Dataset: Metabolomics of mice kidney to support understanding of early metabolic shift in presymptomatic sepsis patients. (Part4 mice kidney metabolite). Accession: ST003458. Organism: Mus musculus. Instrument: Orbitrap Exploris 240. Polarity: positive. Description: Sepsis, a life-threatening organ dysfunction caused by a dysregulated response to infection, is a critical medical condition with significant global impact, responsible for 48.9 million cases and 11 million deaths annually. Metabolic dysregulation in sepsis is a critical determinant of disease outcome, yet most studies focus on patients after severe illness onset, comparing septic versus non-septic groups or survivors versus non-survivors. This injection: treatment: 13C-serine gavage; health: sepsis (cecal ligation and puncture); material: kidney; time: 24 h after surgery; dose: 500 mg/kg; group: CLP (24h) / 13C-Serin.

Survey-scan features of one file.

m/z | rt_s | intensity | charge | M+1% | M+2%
261.144 | 273 | 4.9e6 | - | - | -
204.134 | 273 | 2.4e7 | 1 | 9 | 1
248.149 | 273 | 1.8e7 | 1 | 11 | -
381.159 | 273 | 6.8e6 | 1 | 19 | 3
431.261 | 273 | 5.2e6 | 1 | 20 | -
153.041 | 274 | 5.2e6 | 1 | 9 | -
384.551 | 274 | 4.9e6 | 3 | 62 | -
254.489 | 275 | 8.1e6 | 3 | 43 | -
381.230 | 276 | 2.3e7 | 2 | 42 | -
260.161 | 276 | 6.1e6 | 1 | 12 | -
175.108 | 276 | 3.9e6 | 1 | 8 | -
233.150 | 277 | 5.2e6 | 1 | 11 | -
277.158 | 277 | 4.5e6 | 2 | 26 | -
171.149 | 277 | 1.7e7 | 1 | 10 | -
306.155 | 277 | 7.2e6 | 1 | 14 | 2
267.059 | 277 | 5.1e6 | 1 | 11 | -
113.035 | 277 | 5.0e6 | 1 | 4 | -
350.181 | 278 | 8.2e6 | 1 | 17 | 2
221.095 | 278 | 3.7e6 | 1 | 9 | 4
338.182 | 280 | 3.2e7 | 1 | 16 | 2
247.129 | 280 | 9.0e6 | 1 | 11 | -
312.701 | 281 | 1.1e7 | 2 | 33 | -
260.160 | 281 | 1.9e7 | 1 | 12 | 1
327.682 | 282 | 2.1e7 | 2 | 35 | -
204.134 | 282 | 9.0e6 | 1 | 9 | -
530.634 | 283 | 3.8e6 | 3 | 88 | -
123.055 | 284 | 2.3e8 | 1 | 0 | -
124.059 | 284 | 1.4e7 | 1 | 3 | -
260.197 | 284 | 4.4e6 | 1 | 13 | -
145.049 | 285 | 7.5e6 | 1 | 7 | -
185.042 | 285 | 5.6e6 | 1 | 7 | -
215.139 | 285 | 3.7e6 | 1 | 10 | -
233.150 | 285 | 2.4e7 | 1 | 11 | 1
374.240 | 285 | 1.2e7 | 1 | 16 | -
294.181 | 286 | 7.9e6 | 1 | 15 | 1
194.118 | 286 | 6.5e6 | 1 | 12 | -
500.319 | 287 | 8.2e6 | 2 | 55 | -
267.134 | 287 | 4.4e6 | 1 | 16 | -
166.072 | 288 | 5.3e6 | 1 | 9 | -
288.203 | 290 | 5.1e6 | 1 | 12 | -
276.144 | 291 | 4.2e7 | 1 | 13 | 2
463.241 | 293 | 1.1e7 | 1 | 22 | 3
232.124 | 293 | 8.6e6 | 2 | 23 | -
445.733 | 293 | 4.0e6 | 2 | 42 | -
172.133 | 294 | 1.1e7 | 1 | 10 | -
196.097 | 294 | 8.0e6 | 1 | 10 | -
388.238 | 296 | 6.0e6 | 2 | 42 | -
261.144 | 296 | 5.0e6 | 1 | 12 | -
153.066 | 296 | 1.3e7 | 1 | 9 | -
154.050 | 296 | 4.3e6 | 1 | 11 | -
384.704 | 299 | 7.0e6 | 2 | 39 | -
203.139 | 300 | 2.0e7 | 1 | 10 | -
86.096 | 300 | 5.1e6 | 1 | 5 | -
288.203 | 302 | 1.1e8 | 1 | 12 | 1
247.111 | 302 | 4.2e6 | 1 | 9 | 6
261.145 | 303 | 1.5e7 | 1 | 11 | -
529.225 | 303 | 8.4e6 | 1 | 29 | -
137.046 | 304 | 4.2e7 | 1 | 10 | 3
322.187 | 304 | 2.2e7 | 1 | 16 | 1
269.088 | 304 | 1.5e7 | 1 | 16 | 4
537.169 | 304 | 1.3e7 | 1 | 34 | 13
559.151 | 304 | 6.9e6 | 1 | 34 | 12
362.086 | 304 | 2.2e7 | 1 | 15 | 4
307.122 | 305 | 4.8e6 | 1 | 17 | -
466.241 | 306 | 5.4e6 | 1 | 22 | -
222.079 | 306 | 4.4e6 | 1 | 9 | -
203.139 | 308 | 3.5e7 | 1 | 9 | -
86.096 | 308 | 7.8e6 | 1 | 5 | -
151.096 | 309 | 4.7e6 | 1 | 7 | -
533.292 | 310 | 5.5e6 | 1 | 27 | -
159.028 | 311 | 2.1e7 | 1 | 13 | 2
473.307 | 311 | 9.7e6 | 1 | 23 | -
259.078 | 311 | 8.6e6 | 1 | 15 | 3
495.167 | 311 | 6.3e6 | 1 | 32 | -
219.086 | 311 | 5.4e6 | 1 | 15 | -
201.075 | 311 | 4.0e6 | - | - | -
487.298 | 312 | 1.8e7 | 1 | 24 | 10
137.045 | 312 | 4.5e6 | 1 | 11 | -
460.276 | 312 | 4.3e6 | 1 | 23 | -
99.044 | 312 | 1.2e7 | 1 | 6 | -
334.690 | 312 | 6.7e6 | 2 | 32 | -
373.185 | 314 | 3.9e6 | 2 | 43 | -
86.096 | 314 | 5.2e6 | 1 | 7 | -
189.123 | 315 | 3.1e7 | 1 | 9 | 1
69.033 | 316 | 1.5e7 | 1 | 4 | -
144.065 | 316 | 1.0e7 | 1 | 11 | -
146.072 | 316 | 5.1e6 | 1 | 5 | -
219.134 | 316 | 1.6e7 | 1 | 10 | -
455.748 | 317 | 2.3e7 | 2 | 52 | -
260.197 | 318 | 4.4e6 | 1 | 12 | -
253.118 | 318 | 4.7e6 | 1 | 14 | -
217.155 | 320 | 3.6e7 | 1 | 11 | 1
480.282 | 320 | 3.8e6 | 1 | 27 | -
294.145 | 322 | 7.5e6 | 1 | 15 | -
290.160 | 322 | 4.7e7 | 1 | 14 | 2
477.257 | 322 | 2.2e7 | 1 | 25 | 3
239.132 | 322 | 1.9e7 | 2 | 21 | -
441.251 | 322 | 5.5e6 | 2 | 48 | -
190.107 | 323 | 9.4e6 | 1 | 14 | -
192.114 | 323 | 4.4e6 | 1 | 7 | -
